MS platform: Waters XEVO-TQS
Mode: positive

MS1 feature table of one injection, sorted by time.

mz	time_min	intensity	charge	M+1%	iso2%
280.514	4.27	2.2e6	-	-	-
170.631	4.30	3.4e6	-	-	-
128.366	4.30	2.8e6	-	-	-
177.035	4.30	2.7e6	-	-	-
148.923	4.30	2.5e6	-	-	-
160.513	4.30	2.0e6	-	-	-
130.992	4.33	6.1e6	-	-	-
295.881	4.33	2.7e6	-	-	-
176.779	4.33	2.6e6	-	-	-
178.636	4.33	2.2e6	-	-	-
293.000	4.33	2.2e6	-	-	-
223.909	4.37	3.6e6	-	-	-
176.843	4.37	3.4e6	-	-	-
133.681	4.37	3.2e6	-	-	-
84.690	4.37	2.8e6	-	-	-
238.829	4.37	2.8e6	-	-	-
139.189	4.37	2.7e6	-	-	-
180.045	4.37	2.0e6	-	-	-
252.147	4.37	1.8e6	-	-	-
180.237	4.40	3.5e6	-	-	-
117.736	4.40	3.4e6	-	-	-
100.893	4.40	3.0e6	-	-	-
133.745	4.40	2.9e6	-	-	-
131.440	4.40	2.3e6	-	-	-
295.689	4.40	2.1e6	-	-	-
239.213	4.40	2.0e6	-	-	-
148.538	4.40	1.7e6	-	-	-
125.933	4.44	7.4e6	-	-	-
126.061	4.44	5.8e6	-	-	-
125.869	4.44	5.6e6	-	-	-
280.386	4.44	4.8e6	-	-	-
224.357	4.44	3.7e6	-	-	-
220.835	4.44	3.4e6	-	-	-
194.773	4.44	2.9e6	-	-	-
453.324	4.44	2.8e6	-	-	-
114.405	4.44	2.3e6	-	-	-
292.680	4.44	2.2e6	-	-	-
199.191	4.44	1.9e6	-	-	-
453.260	4.47	3.5e6	-	-	-
149.051	4.47	2.8e6	-	-	-
224.421	4.47	2.2e6	-	-	-
227.559	4.47	2.2e6	-	-	-
234.987	4.47	2.1e6	-	-	-
130.928	4.50	5.8e6	-	-	-
453.452	4.50	3.8e6	-	-	-
220.579	4.50	3.4e6	-	-	-
69.320	4.50	3.4e6	-	-	-
223.204	4.50	2.8e6	-	-	-
149.563	4.54	3.3e6	-	-	-
150.972	4.54	2.8e6	-	-	-
151.100	4.54	2.7e6	-	-	-
149.243	4.54	2.3e6	-	-	-
296.073	4.54	2.2e6	-	-	-
216.609	4.54	1.9e6	-	-	-
223.012	4.57	2.9e6	-	-	-
179.020	4.57	2.8e6	-	-	-
222.948	4.57	2.7e6	-	-	-
151.036	4.57	2.4e6	-	-	-
199.255	4.57	2.1e6	-	-	-
112.804	4.57	2.0e6	-	-	-
179.789	4.57	1.7e6	-	-	-
55.999	4.57	1.7e6	-	-	-
195.029	4.61	3.4e6	-	-	-
252.083	4.61	1.9e6	-	-	-
178.572	4.64	3.5e6	-	-	-
293.064	4.64	2.7e6	-	-	-
452.940	4.64	2.7e6	-	-	-
101.277	4.64	2.5e6	-	-	-
138.933	4.64	2.5e6	-	-	-
148.794	4.64	2.5e6	-	-	-
178.700	4.64	2.2e6	-	-	-
178.828	4.64	2.2e6	-	-	-
160.706	4.67	5.1e6	-	-	-
161.282	4.67	4.4e6	-	-	-
165.316	4.67	4.4e6	-	-	-
222.820	4.67	3.9e6	-	-	-
160.642	4.67	3.5e6	-	-	-
161.346	4.67	3.4e6	-	-	-
176.907	4.67	3.0e6	-	-	-
176.843	4.67	2.9e6	-	-	-
166.021	4.67	2.9e6	-	-	-
129.903	4.67	2.8e6	-	-	-
177.291	4.67	2.6e6	-	-	-
220.771	4.67	2.5e6	-	-	-
223.076	4.67	2.4e6	-	-	-
133.681	4.67	2.2e6	-	-	-
235.051	4.67	2.0e6	-	-	-
161.218	4.71	6.1e6	-	-	-
160.962	4.71	6.1e6	-	-	-
160.898	4.71	4.6e6	-	-	-
164.868	4.71	4.4e6	-	-	-
160.770	4.71	4.0e6	-	-	-
453.132	4.71	3.6e6	-	-	-
165.252	4.71	3.6e6	-	-	-
221.604	4.71	3.4e6	-	-	-
220.899	4.71	3.1e6	-	-	-
165.060	4.71	3.1e6	-	-	-
55.679	4.71	2.9e6	-	-	-
217.441	4.71	1.8e6	-	-	-
134.066	4.74	3.2e6	-	-	-
199.384	4.74	1.9e6	-	-	-
69.192	4.78	3.8e6	-	-	-
88.277	4.78	3.1e6	-	-	-
128.494	4.78	2.4e6	-	-	-
281.090	4.78	2.4e6	-	-	-
222.116	4.81	5.5e6	-	-	-
150.395	4.81	4.5e6	-	-	-
221.732	4.81	4.2e6	-	-	-
88.149	4.81	4.0e6	-	-	-
146.041	4.81	3.5e6	-	-	-
453.068	4.81	3.1e6	-	-	-
134.002	4.81	3.0e6	-	-	-
251.699	4.81	2.7e6	-	-	-
101.085	4.81	2.3e6	-	-	-
283.331	4.81	2.1e6	-	-	-
292.936	4.84	3.6e6	-	-	-
87.572	4.84	3.2e6	-	-	-
199.191	4.84	2.8e6	-	-	-
145.721	4.88	3.2e6	-	-	-
177.099	4.88	2.2e6	-	-	-
222.052	4.91	4.8e6	-	-	-
234.218	4.91	3.9e6	-	-	-
220.963	4.91	3.5e6	-	-	-
147.450	4.91	2.8e6	-	-	-
145.529	4.91	2.6e6	-	-	-
237.868	4.91	2.5e6	-	-	-
178.124	4.95	1.0e7	-	-	-
68.551	4.95	4.7e6	-	-	-
129.135	4.95	3.7e6	-	-	-
239.021	4.95	3.6e6	-	-	-
145.849	4.95	3.0e6	-	-	-
238.124	4.95	2.9e6	-	-	-
237.804	4.95	2.6e6	-	-	-
145.593	4.95	2.5e6	-	-	-
101.213	4.95	2.1e6	-	-	-
222.180	4.98	5.5e6	-	-	-
194.709	4.98	3.5e6	-	-	-
171.400	4.98	3.3e6	-	-	-
217.377	4.98	3.0e6	-	-	-
336.988	4.98	2.4e6	-	-	-
220.643	4.98	2.4e6	-	-	-
267.323	4.98	2.3e6	-	-	-
194.901	4.98	2.3e6	-	-	-
235.819	5.01	1.2e7	-	-	-
133.809	5.01	3.4e6	-	-	-
283.075	5.01	3.1e6	-	-	-
463.952	5.05	9.7e6	-	-	-
464.016	5.05	8.6e6	-	-	-
464.080	5.05	8.4e6	-	-	-
464.145	5.05	8.0e6	-	-	-
464.529	5.05	8.0e6	-	-	-
464.337	5.05	7.6e6	-	-	-
464.273	5.05	7.6e6	-	-	-
463.888	5.05	6.9e6	-	-	-
464.401	5.05	6.3e6	-	-	-
464.593	5.05	4.9e6	-	-	-
170.887	5.05	4.6e6	-	-	-
297.226	5.05	4.3e6	-	-	-
293.320	5.05	4.2e6	-	-	-
56.191	5.05	3.9e6	-	-	-
237.100	5.05	3.3e6	-	-	-
465.169	5.05	3.0e6	-	-	-
149.563	5.05	2.7e6	-	-	-
158.016	5.05	2.4e6	-	-	-
177.931	5.08	9.9e6	-	-	-
464.209	5.08	5.4e6	-	-	-
160.577	5.08	2.8e6	-	-	-
182.478	5.08	2.6e6	-	-	-
236.267	5.11	1.5e7	-	-	-
235.755	5.11	1.3e7	-	-	-
236.139	5.11	1.2e7	-	-	-
69.256	5.11	4.4e6	-	-	-
68.616	5.11	4.1e6	-	-	-
145.785	5.11	3.5e6	-	-	-
238.957	5.11	3.4e6	-	-	-
199.127	5.11	2.4e6	-	-	-
101.021	5.11	2.4e6	-	-	-
508.449	5.15	1.6e7	-	-	-
508.065	5.15	1.4e7	-	-	-
508.257	5.15	1.4e7	-	-	-
508.513	5.15	1.3e7	-	-	-
508.001	5.15	1.1e7	-	-	-
508.577	5.15	1.0e7	-	-	-
508.705	5.15	6.8e6	-	-	-
509.089	5.15	6.2e6	-	-	-
279.681	5.15	6.0e6	-	-	-
508.769	5.15	4.5e6	-	-	-
239.149	5.15	3.4e6	-	-	-
87.636	5.15	3.1e6	-	-	-
129.263	5.15	3.0e6	-	-	-
133.873	5.15	2.7e6	-	-	-
336.860	5.15	2.4e6	-	-	-
216.673	5.15	2.3e6	-	-	-
235.883	5.18	1.5e7	-	-	-
235.947	5.18	1.5e7	-	-	-
236.203	5.18	1.3e7	-	-	-
236.011	5.18	1.2e7	-	-	-
235.691	5.18	1.0e7	-	-	-
553.265	5.18	8.9e6	-	-	-
236.459	5.18	6.3e6	-	-	-
145.465	5.18	5.9e6	-	-	-
181.774	5.18	4.6e6	-	-	-
235.371	5.18	4.3e6	-	-	-
238.765	5.18	3.9e6	-	-	-
180.045	5.18	3.6e6	-	-	-
56.063	5.18	3.2e6	-	-	-
237.292	5.18	3.1e6	-	-	-
223.012	5.18	3.1e6	-	-	-
117.736	5.18	3.0e6	-	-	-
294.921	5.18	3.0e6	-	-	-
100.893	5.18	2.8e6	-	-	-
295.241	5.18	2.7e6	-	-	-
284.932	5.18	2.3e6	-	-	-
552.304	5.22	2.3e7	-	-	-
552.112	5.22	2.2e7	-	-	-
552.240	5.22	2.2e7	-	-	-
552.496	5.22	2.1e7	-	-	-
552.176	5.22	2.1e7	-	-	-
552.048	5.22	2.0e7	-	-	-
551.920	5.22	1.8e7	-	-	-
552.432	5.22	1.8e7	-	-	-
551.984	5.22	1.7e7	-	-	-
552.560	5.22	1.6e7	-	-	-
236.075	5.22	1.5e7	-	-	-
552.368	5.22	1.5e7	-	-	-
551.856	5.22	1.1e7	-	-	-
552.624	5.22	1.0e7	-	-	-
552.945	5.22	1.0e7	-	-	-
553.393	5.22	1.0e7	-	-	-
236.395	5.22	1.0e7	-	-	-
236.331	5.22	9.6e6	-	-	-
553.329	5.22	9.0e6	-	-	-
177.675	5.22	8.6e6	-	-	-
553.521	5.22	8.3e6	-	-	-
552.752	5.22	8.2e6	-	-	-
553.201	5.22	7.9e6	-	-	-
553.457	5.22	7.9e6	-	-	-
552.880	5.22	7.6e6	-	-	-
553.008	5.22	5.7e6	-	-	-
217.249	5.22	3.7e6	-	-	-
194.965	5.22	3.5e6	-	-	-
148.859	5.22	3.2e6	-	-	-
236.972	5.22	2.9e6	-	-	-
114.341	5.22	2.4e6	-	-	-
597.567	5.25	1.6e7	-	-	-
178.508	5.25	4.4e6	-	-	-
118.312	5.25	4.2e6	-	-	-
88.213	5.25	4.1e6	-	-	-
147.450	5.25	3.5e6	-	-	-
117.671	5.25	3.1e6	-	-	-
87.892	5.25	3.0e6	-	-	-
223.717	5.25	2.7e6	-	-	-
236.523	5.28	4.9e6	-	-	-
170.823	5.28	4.4e6	-	-	-
179.981	5.28	3.5e6	-	-	-
237.676	5.28	3.3e6	-	-	-
251.955	5.28	2.9e6	-	-	-
279.937	5.32	5.8e6	-	-	-
88.085	5.32	4.8e6	-	-	-
129.071	5.32	4.3e6	-	-	-
55.679	5.32	3.3e6	-	-	-
180.109	5.32	3.1e6	-	-	-
252.212	5.32	3.0e6	-	-	-
194.261	5.35	7.2e6	-	-	-
194.325	5.35	7.2e6	-	-	-
279.617	5.35	6.5e6	-	-	-
221.796	5.35	6.5e6	-	-	-
129.007	5.35	6.0e6	-	-	-
128.942	5.35	4.8e6	-	-	-
128.686	5.35	4.7e6	-	-	-
149.947	5.35	4.5e6	-	-	-
128.558	5.35	4.1e6	-	-	-
213.983	5.35	3.5e6	-	-	-
87.956	5.35	3.5e6	-	-	-
194.197	5.39	8.0e6	-	-	-
194.389	5.39	5.9e6	-	-	-
177.547	5.39	5.2e6	-	-	-
216.801	5.39	4.4e6	-	-	-
293.384	5.42	6.9e6	-	-	-
252.916	5.42	5.4e6	-	-	-
239.277	5.42	3.9e6	-	-	-
253.044	5.42	3.6e6	-	-	-
145.721	5.42	3.5e6	-	-	-
148.923	5.45	1.8e7	-	-	-
149.051	5.45	1.8e7	-	-	-
148.987	5.45	1.7e7	-	-	-
148.794	5.45	1.6e7	-	-	-
148.730	5.45	1.6e7	-	-	-
149.115	5.45	1.5e7	-	-	-
148.602	5.45	1.4e7	-	-	-
149.179	5.45	1.4e7	-	-	-
148.859	5.45	1.3e7	-	-	-
148.666	5.45	1.3e7	-	-	-
149.243	5.45	1.2e7	-	-	-
148.538	5.45	1.1e7	-	-	-
157.952	5.45	1.0e7	-	-	-
293.256	5.45	9.9e6	-	-	-
149.307	5.45	9.6e6	-	-	-
157.888	5.45	9.5e6	-	-	-
158.336	5.45	8.9e6	-	-	-
158.208	5.45	8.7e6	-	-	-
158.144	5.45	8.5e6	-	-	-
293.320	5.45	8.1e6	-	-	-
157.824	5.45	8.0e6	-	-	-
158.016	5.45	7.4e6	-	-	-
227.303	5.45	6.1e6	-	-	-
253.236	5.45	4.3e6	-	-	-
145.977	5.45	3.0e6	-	-	-
292.808	5.49	1.0e7	-	-	-
292.680	5.49	8.2e6	-	-	-
69.000	5.49	6.4e6	-	-	-
68.936	5.49	4.7e6	-	-	-
314.898	5.49	4.6e6	-	-	-
251.763	5.49	4.2e6	-	-	-
238.829	5.49	3.7e6	-	-	-
177.996	5.52	1.0e7	-	-	-
177.739	5.52	9.0e6	-	-	-
293.448	5.52	6.1e6	-	-	-
293.512	5.52	5.8e6	-	-	-
222.308	5.52	5.4e6	-	-	-
149.627	5.52	3.2e6	-	-	-
178.316	5.56	1.2e7	-	-	-
177.803	5.56	1.0e7	-	-	-
272.126	5.56	8.0e6	-	-	-
146.361	5.56	6.4e6	-	-	-
195.029	5.56	4.3e6	-	-	-
239.213	5.56	3.6e6	-	-	-
228.199	5.59	4.0e7	-	-	-
228.071	5.59	3.8e7	-	-	-
228.135	5.59	3.8e7	-	-	-
228.327	5.59	3.7e7	-	-	-
250.034	5.59	3.7e7	-	-	-
228.007	5.59	3.5e7	-	-	-
250.162	5.59	3.3e7	-	-	-
228.263	5.59	3.3e7	-	-	-
250.098	5.59	3.2e7	-	-	-
250.227	5.59	3.1e7	-	-	-
228.391	5.59	3.1e7	-	-	-
249.970	5.59	3.0e7	-	-	-
227.879	5.59	3.0e7	-	-	-
227.943	5.59	2.9e7	-	-	-
249.906	5.59	2.9e7	-	-	-
250.291	5.59	2.8e7	-	-	-
250.355	5.59	2.7e7	-	-	-
227.815	5.59	2.6e7	-	-	-
249.778	5.59	2.6e7	-	-	-
228.455	5.59	2.5e7	-	-	-
227.751	5.59	2.5e7	-	-	-
249.842	5.59	2.4e7	-	-	-
249.714	5.59	2.3e7	-	-	-
250.419	5.59	2.3e7	-	-	-
227.687	5.59	2.2e7	-	-	-
228.519	5.59	2.2e7	-	-	-
250.483	5.59	1.8e7	-	-	-
293.192	5.59	1.1e7	-	-	-
293.000	5.59	9.5e6	-	-	-
227.623	5.59	9.0e6	-	-	-
293.064	5.59	9.0e6	-	-	-
266.235	5.59	6.6e6	-	-	-
266.363	5.59	6.2e6	-	-	-
266.171	5.59	6.1e6	-	-	-
265.914	5.59	5.8e6	-	-	-
149.883	5.59	5.7e6	-	-	-
279.745	5.59	5.1e6	-	-	-
149.755	5.59	4.6e6	-	-	-
128.750	5.59	3.4e6	-	-	-
114.149	5.59	3.2e6	-	-	-
294.216	5.59	3.2e6	-	-	-
238.765	5.59	3.1e6	-	-	-
292.936	5.62	1.2e7	-	-	-
292.872	5.62	1.1e7	-	-	-
293.128	5.62	1.1e7	-	-	-
292.744	5.62	8.8e6	-	-	-
178.380	5.62	8.2e6	-	-	-
178.444	5.62	6.3e6	-	-	-
292.615	5.62	5.4e6	-	-	-
221.924	5.62	4.8e6	-	-	-
118.184	5.62	4.4e6	-	-	-
195.285	5.62	3.0e6	-	-	-
99.740	5.66	1.2e7	-	-	-
234.026	5.66	1.1e7	-	-	-
234.218	5.66	1.0e7	-	-	-
233.834	5.66	1.0e7	-	-	-
178.060	5.66	9.4e6	-	-	-
234.090	5.66	8.5e6	-	-	-
234.282	5.66	6.9e6	-	-	-
280.258	5.66	6.4e6	-	-	-
280.129	5.66	6.2e6	-	-	-
69.064	5.66	5.2e6	-	-	-
219.170	5.69	2.2e7	-	-	-
219.106	5.69	2.1e7	-	-	-
218.914	5.69	2.0e7	-	-	-
219.042	5.69	1.8e7	-	-	-
218.786	5.69	1.8e7	-	-	-
218.978	5.69	1.7e7	-	-	-
219.426	5.69	1.6e7	-	-	-
99.868	5.69	1.4e7	-	-	-
100.060	5.69	1.3e7	-	-	-
99.676	5.69	1.1e7	-	-	-
177.867	5.69	9.3e6	-	-	-
